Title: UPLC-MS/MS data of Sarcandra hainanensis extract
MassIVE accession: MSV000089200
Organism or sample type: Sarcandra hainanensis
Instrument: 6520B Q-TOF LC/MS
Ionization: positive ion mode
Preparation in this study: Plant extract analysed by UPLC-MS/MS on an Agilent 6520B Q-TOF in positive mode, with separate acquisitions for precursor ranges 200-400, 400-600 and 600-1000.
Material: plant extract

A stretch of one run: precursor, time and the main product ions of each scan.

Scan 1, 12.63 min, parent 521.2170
m/z:213.089 int:100
m/z:225.091 int:78
m/z:421.178 int:76
m/z:227.105 int:68
m/z:167.080 int:66
m/z:169.101 int:58
m/z:411.194 int:56
m/z:457.204 int:52
m/z:439.180 int:50
m/z:111.094 int:49

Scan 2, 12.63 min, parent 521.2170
m/z:105.071 int:100
m/z:171.110 int:98
m/z:169.100 int:91
m/z:227.109 int:88
m/z:197.091 int:84
m/z:111.091 int:80
m/z:91.050 int:76
m/z:167.081 int:74
m/z:225.096 int:74
m/z:199.109 int:67

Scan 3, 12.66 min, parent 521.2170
m/z:439.182 int:100
m/z:225.092 int:99
m/z:521.223 int:97
m/z:105.069 int:89
m/z:411.190 int:74
m/z:111.089 int:69
m/z:107.084 int:67
m/z:197.097 int:64
m/z:413.201 int:59
m/z:393.185 int:57

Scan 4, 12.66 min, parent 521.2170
m/z:225.088 int:100
m/z:169.103 int:96
m/z:105.072 int:87
m/z:91.052 int:75
m/z:199.110 int:73
m/z:233.123 int:68
m/z:213.087 int:65
m/z:171.116 int:52
m/z:185.096 int:51
m/z:111.091 int:50

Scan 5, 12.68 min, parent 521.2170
m/z:439.186 int:100
m/z:213.091 int:94
m/z:485.196 int:89
m/z:467.184 int:87
m/z:169.101 int:85
m/z:411.197 int:78
m/z:111.090 int:73
m/z:397.182 int:70
m/z:225.090 int:68
m/z:393.185 int:66

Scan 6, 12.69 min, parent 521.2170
m/z:105.069 int:100
m/z:169.099 int:94
m/z:213.091 int:90
m/z:197.093 int:82
m/z:225.087 int:76
m/z:167.081 int:70
m/z:243.111 int:62
m/z:199.107 int:60
m/z:309.151 int:55
m/z:79.056 int:54

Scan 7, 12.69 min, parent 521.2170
m/z:167.084 int:100
m/z:169.099 int:93
m/z:111.091 int:83
m/z:155.086 int:77
m/z:105.070 int:76
m/z:197.090 int:62
m/z:157.099 int:61
m/z:107.087 int:60
m/z:243.108 int:60
m/z:217.093 int:59

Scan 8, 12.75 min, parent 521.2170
m/z:213.091 int:100
m/z:227.104 int:98
m/z:439.182 int:95
m/z:225.089 int:90
m/z:521.225 int:89
m/z:467.180 int:87
m/z:111.091 int:74
m/z:485.197 int:73
m/z:199.109 int:69
m/z:411.197 int:66

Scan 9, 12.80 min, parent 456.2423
m/z:259.152 int:100
m/z:185.115 int:47
m/z:125.095 int:29
m/z:227.126 int:22
m/z:260.157 int:20
m/z:171.099 int:19
m/z:245.140 int:10
m/z:97.100 int:10
m/z:135.081 int:8
m/z:153.091 int:8

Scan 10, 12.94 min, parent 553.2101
m/z:489.188 int:100
m/z:445.195 int:89
m/z:428.186 int:52
m/z:427.180 int:48
m/z:97.072 int:45
m/z:443.195 int:41
m/z:311.101 int:41
m/z:343.118 int:34
m/z:289.139 int:33
m/z:435.145 int:32

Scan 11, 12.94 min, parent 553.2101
m/z:137.058 int:100
m/z:311.091 int:75
m/z:213.089 int:66
m/z:225.085 int:63
m/z:151.035 int:62
m/z:113.056 int:60
m/z:167.083 int:58
m/z:427.185 int:58
m/z:381.150 int:57
m/z:149.059 int:57

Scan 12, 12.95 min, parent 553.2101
m/z:137.059 int:100
m/z:83.049 int:78
m/z:311.097 int:70
m/z:289.141 int:67
m/z:357.179 int:60
m/z:111.091 int:59
m/z:105.064 int:57
m/z:93.069 int:56
m/z:201.086 int:50
m/z:257.113 int:50

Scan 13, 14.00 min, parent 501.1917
m/z:225.089 int:100
m/z:88.077 int:64
m/z:233.129 int:52
m/z:157.101 int:42
m/z:391.167 int:35
m/z:197.095 int:33
m/z:155.082 int:32
m/z:169.099 int:31
m/z:185.097 int:29
m/z:241.088 int:29

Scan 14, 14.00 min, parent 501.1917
m/z:197.092 int:100
m/z:88.075 int:96
m/z:167.085 int:75
m/z:142.077 int:74
m/z:169.098 int:72
m/z:307.143 int:69
m/z:157.099 int:69
m/z:225.090 int:65
m/z:155.082 int:63
m/z:233.127 int:61

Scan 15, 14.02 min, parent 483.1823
m/z:225.090 int:100
m/z:169.100 int:60
m/z:195.079 int:51
m/z:211.072 int:49
m/z:333.126 int:49
m/z:336.149 int:48
m/z:305.125 int:48
m/z:167.086 int:48
m/z:241.093 int:46
m/z:213.088 int:45

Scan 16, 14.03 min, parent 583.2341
m/z:241.083 int:100
m/z:223.075 int:40
m/z:83.049 int:39
m/z:465.163 int:38
m/z:483.175 int:35
m/z:437.170 int:32
m/z:225.090 int:28
m/z:242.087 int:25
m/z:409.171 int:19
m/z:447.154 int:18

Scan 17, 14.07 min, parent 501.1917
m/z:169.099 int:100
m/z:225.091 int:75
m/z:105.069 int:72
m/z:218.105 int:70
m/z:335.147 int:63
m/z:197.094 int:58
m/z:155.086 int:58
m/z:119.084 int:54
m/z:142.077 int:52
m/z:157.099 int:52

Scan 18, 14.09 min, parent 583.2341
m/z:241.084 int:100
m/z:465.167 int:39
m/z:83.049 int:35
m/z:437.171 int:35
m/z:483.179 int:29
m/z:225.089 int:27
m/z:223.073 int:26
m/z:173.060 int:22
m/z:419.160 int:21
m/z:391.165 int:18

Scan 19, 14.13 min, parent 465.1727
m/z:334.132 int:100
m/z:119.083 int:98
m/z:223.072 int:94
m/z:169.101 int:74
m/z:239.068 int:74
m/z:289.081 int:73
m/z:211.070 int:73
m/z:105.071 int:72
m/z:333.122 int:70
m/z:207.094 int:68

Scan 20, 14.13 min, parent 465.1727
m/z:91.054 int:100
m/z:211.071 int:98
m/z:317.133 int:84
m/z:347.123 int:81
m/z:319.131 int:80
m/z:157.095 int:80
m/z:225.086 int:78
m/z:105.068 int:76
m/z:359.128 int:71
m/z:348.143 int:70

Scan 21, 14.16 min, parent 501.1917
m/z:218.108 int:100
m/z:225.090 int:90
m/z:155.083 int:87
m/z:169.102 int:87
m/z:197.095 int:86
m/z:335.145 int:86
m/z:105.068 int:83
m/z:142.075 int:83
m/z:157.097 int:78
m/z:333.128 int:78

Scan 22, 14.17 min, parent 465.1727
m/z:223.077 int:100
m/z:95.084 int:93
m/z:119.084 int:89
m/z:157.098 int:84
m/z:317.123 int:80
m/z:345.133 int:75
m/z:97.076 int:70
m/z:347.127 int:66
m/z:218.078 int:65
m/z:155.091 int:64

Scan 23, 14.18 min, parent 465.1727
m/z:79.052 int:100
m/z:197.092 int:67
m/z:97.075 int:66
m/z:81.072 int:61
m/z:155.093 int:57
m/z:193.098 int:51
m/z:253.092 int:49
m/z:344.130 int:46
m/z:315.112 int:45
m/z:98.987 int:44

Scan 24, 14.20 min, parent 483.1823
m/z:195.077 int:100
m/z:169.101 int:93
m/z:225.088 int:90
m/z:105.070 int:80
m/z:361.122 int:73
m/z:167.080 int:67
m/z:335.151 int:64
m/z:333.126 int:59
m/z:119.084 int:59
m/z:223.074 int:58

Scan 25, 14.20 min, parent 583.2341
m/z:241.083 int:100
m/z:83.049 int:41
m/z:437.172 int:37
m/z:465.169 int:35
m/z:483.179 int:30
m/z:223.074 int:30
m/z:225.091 int:26
m/z:447.157 int:23
m/z:419.163 int:19
m/z:391.162 int:17

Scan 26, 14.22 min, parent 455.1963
m/z:225.084 int:100
m/z:105.068 int:96
m/z:59.062 int:82
m/z:119.084 int:76
m/z:107.083 int:70
m/z:381.179 int:54
m/z:273.133 int:52
m/z:211.090 int:51
m/z:197.092 int:51
m/z:155.082 int:49

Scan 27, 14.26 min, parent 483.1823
m/z:105.067 int:100
m/z:145.099 int:67
m/z:241.090 int:64
m/z:97.070 int:63
m/z:209.095 int:60
m/z:167.082 int:59
m/z:291.102 int:58
m/z:133.098 int:57
m/z:137.057 int:56
m/z:225.093 int:56

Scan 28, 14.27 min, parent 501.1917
m/z:185.092 int:100
m/z:197.095 int:97
m/z:195.077 int:93
m/z:281.126 int:90
m/z:169.095 int:88
m/z:105.067 int:88
m/z:225.088 int:81
m/z:157.098 int:78
m/z:111.094 int:75
m/z:223.075 int:69

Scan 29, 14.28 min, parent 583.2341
m/z:241.085 int:100
m/z:437.172 int:35
m/z:465.159 int:28
m/z:223.082 int:27
m/z:303.119 int:22
m/z:483.169 int:21
m/z:225.089 int:19
m/z:301.132 int:16
m/z:111.088 int:15
m/z:484.176 int:15

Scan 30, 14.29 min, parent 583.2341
m/z:241.083 int:100
m/z:115.034 int:20
m/z:83.050 int:20
m/z:213.085 int:20
m/z:311.106 int:20
m/z:242.089 int:20
m/z:225.088 int:19
m/z:121.062 int:19
m/z:123.075 int:16
m/z:257.103 int:16

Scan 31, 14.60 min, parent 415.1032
m/z:167.039 int:100
m/z:131.048 int:98
m/z:121.065 int:94
m/z:91.053 int:91
m/z:233.044 int:77
m/z:119.049 int:77
m/z:119.085 int:76
m/z:147.045 int:70
m/z:93.068 int:70
m/z:190.026 int:62

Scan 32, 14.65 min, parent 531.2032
m/z:111.092 int:100
m/z:407.164 int:89
m/z:435.157 int:84
m/z:417.150 int:77
m/z:453.158 int:68
m/z:389.151 int:61
m/z:391.165 int:55
m/z:285.121 int:51
m/z:249.106 int:48
m/z:243.106 int:48

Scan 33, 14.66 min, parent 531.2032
m/z:105.072 int:100
m/z:211.081 int:98
m/z:119.083 int:92
m/z:111.089 int:89
m/z:93.068 int:85
m/z:109.101 int:83
m/z:167.082 int:79
m/z:231.092 int:78
m/z:143.086 int:77
m/z:361.160 int:74

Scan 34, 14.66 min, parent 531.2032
m/z:111.092 int:100
m/z:105.069 int:90
m/z:333.132 int:81
m/z:185.093 int:64
m/z:307.148 int:61
m/z:97.075 int:56
m/z:107.092 int:56
m/z:143.083 int:49
m/z:133.097 int:46
m/z:121.062 int:44

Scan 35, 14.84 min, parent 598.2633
m/z:453.167 int:100
m/z:435.160 int:79
m/z:425.173 int:68
m/z:395.162 int:61
m/z:407.164 int:50
m/z:408.165 int:45
m/z:423.154 int:36
m/z:351.175 int:35
m/z:111.088 int:35
m/z:409.178 int:34

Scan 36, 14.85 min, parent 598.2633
m/z:395.156 int:100
m/z:389.150 int:81
m/z:425.177 int:71
m/z:407.155 int:69
m/z:399.152 int:62
m/z:333.156 int:61
m/z:313.106 int:58
m/z:349.151 int:58
m/z:111.092 int:56
m/z:321.146 int:47

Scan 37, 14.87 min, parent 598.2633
m/z:407.163 int:100
m/z:435.156 int:91
m/z:453.169 int:80
m/z:425.173 int:80
m/z:313.115 int:63
m/z:409.169 int:54
m/z:379.168 int:54
m/z:408.162 int:53
m/z:339.125 int:53
m/z:389.140 int:53

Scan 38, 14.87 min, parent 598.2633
m/z:351.161 int:100
m/z:379.157 int:70
m/z:335.137 int:66
m/z:137.059 int:64
m/z:349.150 int:64
m/z:305.137 int:60
m/z:313.121 int:52
m/z:435.152 int:52
m/z:89.062 int:50
m/z:95.086 int:50

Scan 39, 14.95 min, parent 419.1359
m/z:153.017 int:100
m/z:131.048 int:53
m/z:257.079 int:20
m/z:103.053 int:13
m/z:154.020 int:9
m/z:173.055 int:6
m/z:109.100 int:5
m/z:151.040 int:4
m/z:123.040 int:4
m/z:107.048 int:4

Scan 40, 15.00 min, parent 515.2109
m/z:105.068 int:100
m/z:269.111 int:90
m/z:131.081 int:89
m/z:155.085 int:83
m/z:129.068 int:66
m/z:330.135 int:54
m/z:271.125 int:52
m/z:211.068 int:47
m/z:225.086 int:47
m/z:111.092 int:46

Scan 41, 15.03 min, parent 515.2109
m/z:131.082 int:100
m/z:155.082 int:82
m/z:269.114 int:76
m/z:93.067 int:67
m/z:105.067 int:64
m/z:79.054 int:61
m/z:183.079 int:58
m/z:91.056 int:58
m/z:119.086 int:57
m/z:317.128 int:54

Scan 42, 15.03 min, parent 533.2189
m/z:355.120 int:100
m/z:137.057 int:90
m/z:146.081 int:87
m/z:287.121 int:64
m/z:269.115 int:55
m/z:409.178 int:54
m/z:289.136 int:52
m/z:474.188 int:50
m/z:356.124 int:50
m/z:391.167 int:46

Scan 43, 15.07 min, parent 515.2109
m/z:131.084 int:100
m/z:155.081 int:81
m/z:197.096 int:65
m/z:269.107 int:62
m/z:119.086 int:62
m/z:319.145 int:60
m/z:347.146 int:57
m/z:195.078 int:56
m/z:129.068 int:56
m/z:159.076 int:54

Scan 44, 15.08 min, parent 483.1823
m/z:345.148 int:100
m/z:333.129 int:94
m/z:317.135 int:91
m/z:316.115 int:89
m/z:391.168 int:87
m/z:105.066 int:84
m/z:331.142 int:81
m/z:321.147 int:79
m/z:303.110 int:77
m/z:358.130 int:76

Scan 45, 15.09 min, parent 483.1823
m/z:105.070 int:100
m/z:91.054 int:74
m/z:93.071 int:69
m/z:317.129 int:61
m/z:334.132 int:55
m/z:293.124 int:55
m/z:315.116 int:52
m/z:321.116 int:52
m/z:81.068 int:49
m/z:361.121 int:47

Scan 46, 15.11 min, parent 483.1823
m/z:373.160 int:100
m/z:105.071 int:89
m/z:333.157 int:81
m/z:391.168 int:81
m/z:330.135 int:80
m/z:349.159 int:72
m/z:465.167 int:67
m/z:377.149 int:63
m/z:317.122 int:61
m/z:361.142 int:60

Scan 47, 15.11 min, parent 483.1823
m/z:105.069 int:100
m/z:331.143 int:71
m/z:317.130 int:58
m/z:335.139 int:56
m/z:333.132 int:56
m/z:373.151 int:56
m/z:346.138 int:51
m/z:349.152 int:51
m/z:359.134 int:48
m/z:319.119 int:47

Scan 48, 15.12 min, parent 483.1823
m/z:317.131 int:100
m/z:105.071 int:93
m/z:333.123 int:82
m/z:331.147 int:80
m/z:318.131 int:75
m/z:319.136 int:73
m/z:291.109 int:71
m/z:347.137 int:69
m/z:79.052 int:64
m/z:330.136 int:63

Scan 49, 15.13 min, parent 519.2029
m/z:365.176 int:100
m/z:366.176 int:26
m/z:271.133 int:18
m/z:137.058 int:16
m/z:445.197 int:16
m/z:111.089 int:15
m/z:337.143 int:14
m/z:81.069 int:13
m/z:409.181 int:11
m/z:125.102 int:11

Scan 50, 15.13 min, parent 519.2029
m/z:365.169 int:100
m/z:111.091 int:21
m/z:97.074 int:19
m/z:366.175 int:18
m/z:93.072 int:18
m/z:105.068 int:17
m/z:289.126 int:15
m/z:299.105 int:13
m/z:121.098 int:13
m/z:409.180 int:13

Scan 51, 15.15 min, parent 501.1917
m/z:385.099 int:100
m/z:105.069 int:94
m/z:93.070 int:80
m/z:332.138 int:67
m/z:317.128 int:66
m/z:316.118 int:65
m/z:331.129 int:60
m/z:343.109 int:59
m/z:293.126 int:58
m/z:305.125 int:57

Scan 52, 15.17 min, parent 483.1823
m/z:105.071 int:100
m/z:465.170 int:90
m/z:349.149 int:81
m/z:437.169 int:72
m/z:359.143 int:71
m/z:373.157 int:67
m/z:345.156 int:65
m/z:391.172 int:58
m/z:365.148 int:57
m/z:377.159 int:55

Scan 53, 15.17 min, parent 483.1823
m/z:109.065 int:100
m/z:105.068 int:98
m/z:360.132 int:96
m/z:345.157 int:95
m/z:316.122 int:93
m/z:305.132 int:88
m/z:317.130 int:81
m/z:373.138 int:79
m/z:320.113 int:72
m/z:321.133 int:69

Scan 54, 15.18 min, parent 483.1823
m/z:303.114 int:100
m/z:293.135 int:93
m/z:333.129 int:87
m/z:317.121 int:80
m/z:332.113 int:79
m/z:304.122 int:68
m/z:105.070 int:67
m/z:319.126 int:64
m/z:334.129 int:61
m/z:131.082 int:61

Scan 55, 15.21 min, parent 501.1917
m/z:385.088 int:100
m/z:107.084 int:84
m/z:105.070 int:83
m/z:111.088 int:79
m/z:79.054 int:78
m/z:81.070 int:72
m/z:317.126 int:70
m/z:97.073 int:66
m/z:303.116 int:64
m/z:163.110 int:64

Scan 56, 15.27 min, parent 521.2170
m/z:197.097 int:100
m/z:225.088 int:90
m/z:271.124 int:55
m/z:91.053 int:51
m/z:111.090 int:50
m/z:137.058 int:50
m/z:161.054 int:49
m/z:275.164 int:49
m/z:169.097 int:49
m/z:189.121 int:48

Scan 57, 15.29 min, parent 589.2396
m/z:337.067 int:100
m/z:275.161 int:72
m/z:338.072 int:19
m/z:276.163 int:8
m/z:89.059 int:7
m/z:275.295 int:3
m/z:133.085 int:3

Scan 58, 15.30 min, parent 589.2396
m/z:337.069 int:100
m/z:275.161 int:86
m/z:338.069 int:25
m/z:89.058 int:9
m/z:276.163 int:8
m/z:133.088 int:4
m/z:275.276 int:4
m/z:339.079 int:4
m/z:338.163 int:3

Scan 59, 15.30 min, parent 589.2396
m/z:275.160 int:100
m/z:337.069 int:38
m/z:276.160 int:17
m/z:338.064 int:12
m/z:89.058 int:9
m/z:111.089 int:7
m/z:99.046 int:7
m/z:165.082 int:6
m/z:87.041 int:5
m/z:93.069 int:5

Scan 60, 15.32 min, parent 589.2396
m/z:337.066 int:100
m/z:275.160 int:61
m/z:338.071 int:16
m/z:276.165 int:11
m/z:275.266 int:4
m/z:133.084 int:3
m/z:589.244 int:3
m/z:339.078 int:3

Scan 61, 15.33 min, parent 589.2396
m/z:337.066 int:100
m/z:275.161 int:94
m/z:338.074 int:18
m/z:276.162 int:17
m/z:89.056 int:5
m/z:111.086 int:5
m/z:337.225 int:4

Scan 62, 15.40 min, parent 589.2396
m/z:337.066 int:100
m/z:275.160 int:58
m/z:338.069 int:22
m/z:337.194 int:6
m/z:276.166 int:4
m/z:339.062 int:3
m/z:277.160 int:3

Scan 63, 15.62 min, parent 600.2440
m/z:291.152 int:100
m/z:405.146 int:44
m/z:433.138 int:42
m/z:111.090 int:40
m/z:423.151 int:33
m/z:451.152 int:32
m/z:97.074 int:32
m/z:331.143 int:32
m/z:292.154 int:27
m/z:395.158 int:25

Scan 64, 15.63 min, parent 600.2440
m/z:291.152 int:100
m/z:405.140 int:61
m/z:331.140 int:60
m/z:333.162 int:49
m/z:433.144 int:48
m/z:137.053 int:43
m/z:293.171 int:36
m/z:335.137 int:34
m/z:243.110 int:34
m/z:323.142 int:33

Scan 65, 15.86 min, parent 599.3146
m/z:291.155 int:100
m/z:292.159 int:14
m/z:331.150 int:12
m/z:293.169 int:3

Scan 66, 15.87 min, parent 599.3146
m/z:291.154 int:100
m/z:331.151 int:16
m/z:292.158 int:13
m/z:291.263 int:5
m/z:293.164 int:5
m/z:332.150 int:4
m/z:184.069 int:4
m/z:355.163 int:4
m/z:111.094 int:4
m/z:59.059 int:3

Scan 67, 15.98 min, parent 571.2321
m/z:323.087 int:100
m/z:324.088 int:19
m/z:273.144 int:12
m/z:271.131 int:8
m/z:325.092 int:4
m/z:323.231 int:3

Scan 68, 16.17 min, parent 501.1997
m/z:241.081 int:100
m/z:391.171 int:76
m/z:59.061 int:74
m/z:423.188 int:68
m/z:263.168 int:65
m/z:437.166 int:62
m/z:373.161 int:59
m/z:111.092 int:58
m/z:97.074 int:57
m/z:363.162 int:56

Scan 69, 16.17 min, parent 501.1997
m/z:223.075 int:100
m/z:143.087 int:97
m/z:167.089 int:89
m/z:157.102 int:79
m/z:155.083 int:69
m/z:59.058 int:67
m/z:263.155 int:66
m/z:97.074 int:66
m/z:209.094 int:65
m/z:111.080 int:65

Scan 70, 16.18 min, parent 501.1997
m/z:167.079 int:100
m/z:119.086 int:100
m/z:143.084 int:86
m/z:195.079 int:86
m/z:223.076 int:83
m/z:155.086 int:70
m/z:169.102 int:66
m/z:97.074 int:61
m/z:137.057 int:59
m/z:59.059 int:58

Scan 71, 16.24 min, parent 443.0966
m/z:327.083 int:100
m/z:284.064 int:76
m/z:81.069 int:66
m/z:238.061 int:60
m/z:340.056 int:54
m/z:312.056 int:54
m/z:91.054 int:53
m/z:131.084 int:52
m/z:119.083 int:52
m/z:252.034 int:50

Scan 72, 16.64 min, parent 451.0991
m/z:131.046 int:100
m/z:55.055 int:76
m/z:97.090 int:66
m/z:119.087 int:64
m/z:231.131 int:61
m/z:95.085 int:58
m/z:229.015 int:56
m/z:111.090 int:55
m/z:133.098 int:52
m/z:111.043 int:52

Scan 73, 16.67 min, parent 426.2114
m/z:247.132 int:100
m/z:248.134 int:15
m/z:229.121 int:11
m/z:201.127 int:7
m/z:183.118 int:7
m/z:187.103 int:5
m/z:162.069 int:4
m/z:109.066 int:4
m/z:85.031 int:4
m/z:143.085 int:3

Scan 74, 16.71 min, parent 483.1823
m/z:409.175 int:100
m/z:437.169 int:68
m/z:391.165 int:66
m/z:363.167 int:60
m/z:365.186 int:43
m/z:223.071 int:34
m/z:225.090 int:34
m/z:410.184 int:31
m/z:393.185 int:29
m/z:381.181 int:29

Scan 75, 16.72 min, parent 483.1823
m/z:363.175 int:100
m/z:365.176 int:60
m/z:335.155 int:50
m/z:169.097 int:48
m/z:391.165 int:47
m/z:306.139 int:43
m/z:105.071 int:42
m/z:95.084 int:41
m/z:409.171 int:39
m/z:307.143 int:38

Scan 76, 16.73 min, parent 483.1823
m/z:307.139 int:100
m/z:335.151 int:96
m/z:95.084 int:78
m/z:321.139 int:65
m/z:293.125 int:65
m/z:363.167 int:63
m/z:280.122 int:62
m/z:305.135 int:58
m/z:306.131 int:57
m/z:294.132 int:56

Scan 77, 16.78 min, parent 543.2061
m/z:227.106 int:100
m/z:263.123 int:52
m/z:245.115 int:17
m/z:437.179 int:16
m/z:199.105 int:15
m/z:391.165 int:15
m/z:228.109 int:14
m/z:233.135 int:12
m/z:264.126 int:12
m/z:409.175 int:11

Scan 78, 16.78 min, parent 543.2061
m/z:227.106 int:100
m/z:199.110 int:44
m/z:225.089 int:24
m/z:185.092 int:20
m/z:217.122 int:18
m/z:111.087 int:17
m/z:199.070 int:16
m/z:171.113 int:15
m/z:263.123 int:14
m/z:201.102 int:14

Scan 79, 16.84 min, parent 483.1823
m/z:229.142 int:100
m/z:227.106 int:88
m/z:409.174 int:78
m/z:193.117 int:62
m/z:161.090 int:55
m/z:391.167 int:54
m/z:121.098 int:54
m/z:467.182 int:50
m/z:393.184 int:48
m/z:410.173 int:45

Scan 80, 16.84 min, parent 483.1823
m/z:109.099 int:100
m/z:229.140 int:88
m/z:155.104 int:67
m/z:81.069 int:64
m/z:119.086 int:64
m/z:363.156 int:60
m/z:253.092 int:57
m/z:98.982 int:55
m/z:105.069 int:51
m/z:145.061 int:51

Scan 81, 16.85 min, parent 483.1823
m/z:93.071 int:100
m/z:109.099 int:94
m/z:95.046 int:85
m/z:95.085 int:80
m/z:227.096 int:73
m/z:81.070 int:69
m/z:119.086 int:66
m/z:121.096 int:59
m/z:305.129 int:57
m/z:67.057 int:52

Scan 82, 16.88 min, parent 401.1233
m/z:194.092 int:100
m/z:401.123 int:68
m/z:195.098 int:33
m/z:207.025 int:31
m/z:193.084 int:30
m/z:221.045 int:24
m/z:133.064 int:15
m/z:105.067 int:13
m/z:179.061 int:11
m/z:163.076 int:10

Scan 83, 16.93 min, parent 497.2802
m/z:249.147 int:100
m/z:97.076 int:34
m/z:231.136 int:17
m/z:250.150 int:15
m/z:185.129 int:6
m/z:229.117 int:5
m/z:147.111 int:4
m/z:213.119 int:4
m/z:175.113 int:4
m/z:98.079 int:4

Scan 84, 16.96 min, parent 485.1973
m/z:227.105 int:100
m/z:467.182 int:55
m/z:421.175 int:47
m/z:485.194 int:47
m/z:439.180 int:39
m/z:393.181 int:32
m/z:233.128 int:30
m/z:367.194 int:28
m/z:171.104 int:26
m/z:375.167 int:25

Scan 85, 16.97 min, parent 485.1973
m/z:105.069 int:100
m/z:219.116 int:91
m/z:227.104 int:87
m/z:181.100 int:73
m/z:81.070 int:64
m/z:337.149 int:63
m/z:199.104 int:56
m/z:309.142 int:54
m/z:322.127 int:49
m/z:321.158 int:48

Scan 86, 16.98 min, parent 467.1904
m/z:97.076 int:100
m/z:213.092 int:82
m/z:347.176 int:74
m/z:227.110 int:66
m/z:171.105 int:61
m/z:119.083 int:61
m/z:421.181 int:56
m/z:439.186 int:55
m/z:375.172 int:51
m/z:379.175 int:51

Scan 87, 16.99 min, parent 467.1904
m/z:105.067 int:100
m/z:171.105 int:87
m/z:185.092 int:79
m/z:81.068 int:76
m/z:181.096 int:68
m/z:97.104 int:63
m/z:169.102 int:54
m/z:213.084 int:54
m/z:137.094 int:54
m/z:55.052 int:53

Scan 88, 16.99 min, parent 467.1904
m/z:91.055 int:100
m/z:119.083 int:97
m/z:105.066 int:72
m/z:117.071 int:71
m/z:81.070 int:68
m/z:197.094 int:63
m/z:107.085 int:58
m/z:135.079 int:57
m/z:165.063 int:56
m/z:97.074 int:56

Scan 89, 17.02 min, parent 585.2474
m/z:227.102 int:100
m/z:83.047 int:90
m/z:55.054 int:84
m/z:111.087 int:69
m/z:213.088 int:63
m/z:181.096 int:54
m/z:213.117 int:49
m/z:161.095 int:43
m/z:107.084 int:43
m/z:105.069 int:41

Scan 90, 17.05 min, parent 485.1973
m/z:105.071 int:100
m/z:227.107 int:99
m/z:81.070 int:87
m/z:93.069 int:75
m/z:67.054 int:73
m/z:157.100 int:72
m/z:317.120 int:72
m/z:91.055 int:71
m/z:197.095 int:70
m/z:337.153 int:60

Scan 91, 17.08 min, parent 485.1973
m/z:105.071 int:100
m/z:171.107 int:75
m/z:143.075 int:70
m/z:135.077 int:70
m/z:199.112 int:70
m/z:95.086 int:68
m/z:227.111 int:64
m/z:119.086 int:62
m/z:81.069 int:60
m/z:120.090 int:55

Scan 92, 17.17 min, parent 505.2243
m/z:247.130 int:100
m/z:213.089 int:77
m/z:271.125 int:51
m/z:441.204 int:40
m/z:227.110 int:32
m/z:105.069 int:31
m/z:425.181 int:30
m/z:185.093 int:30
m/z:93.069 int:29
m/z:167.084 int:28

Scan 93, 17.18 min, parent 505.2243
m/z:167.086 int:100
m/z:157.098 int:85
m/z:107.085 int:75
m/z:185.096 int:64
m/z:111.091 int:63
m/z:258.126 int:63
m/z:105.072 int:61
m/z:93.070 int:60
m/z:129.071 int:57
m/z:169.103 int:56

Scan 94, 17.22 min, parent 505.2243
m/z:271.128 int:100
m/z:213.092 int:92
m/z:247.130 int:90
m/z:97.075 int:57
m/z:229.124 int:54
m/z:149.060 int:51
m/z:289.161 int:50
m/z:395.203 int:48
m/z:227.115 int:48
m/z:131.085 int:46

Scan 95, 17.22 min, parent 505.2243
m/z:185.094 int:100
m/z:247.133 int:85
m/z:271.130 int:78
m/z:157.098 int:77
m/z:169.092 int:74
m/z:171.113 int:72
m/z:111.090 int:66
m/z:131.085 int:66
m/z:395.194 int:64
m/z:95.082 int:61

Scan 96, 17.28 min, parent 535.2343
m/z:97.076 int:100
m/z:157.098 int:92
m/z:223.073 int:91
m/z:105.068 int:82
m/z:135.077 int:63
m/z:229.121 int:63
m/z:199.117 int:60
m/z:307.142 int:53
m/z:311.122 int:53
m/z:133.099 int:48

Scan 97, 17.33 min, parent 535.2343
m/z:485.195 int:100
m/z:97.075 int:88
m/z:439.187 int:74
m/z:421.181 int:74
m/z:467.175 int:63
m/z:535.233 int:58
m/z:347.084 int:51
m/z:499.210 int:50
m/z:449.165 int:46
m/z:107.082 int:46

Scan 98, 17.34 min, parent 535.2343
m/z:97.076 int:100
m/z:105.068 int:69
m/z:225.085 int:63
m/z:111.090 int:61
m/z:175.146 int:60
m/z:107.085 int:59
m/z:287.117 int:54
m/z:121.096 int:53
m/z:241.087 int:49
m/z:229.109 int:45

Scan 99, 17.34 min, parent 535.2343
m/z:105.068 int:100
m/z:119.081 int:94
m/z:97.077 int:90
m/z:213.086 int:78
m/z:229.106 int:60
m/z:215.097 int:59
m/z:81.067 int:57
m/z:111.089 int:54
m/z:93.071 int:53
m/z:304.117 int:50

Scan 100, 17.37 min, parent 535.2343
m/z:133.099 int:100
m/z:97.074 int:90
m/z:67.055 int:84
m/z:105.070 int:65
m/z:93.071 int:63
m/z:241.083 int:62
m/z:363.146 int:58
m/z:283.113 int:57
m/z:111.093 int:54
m/z:131.083 int:54
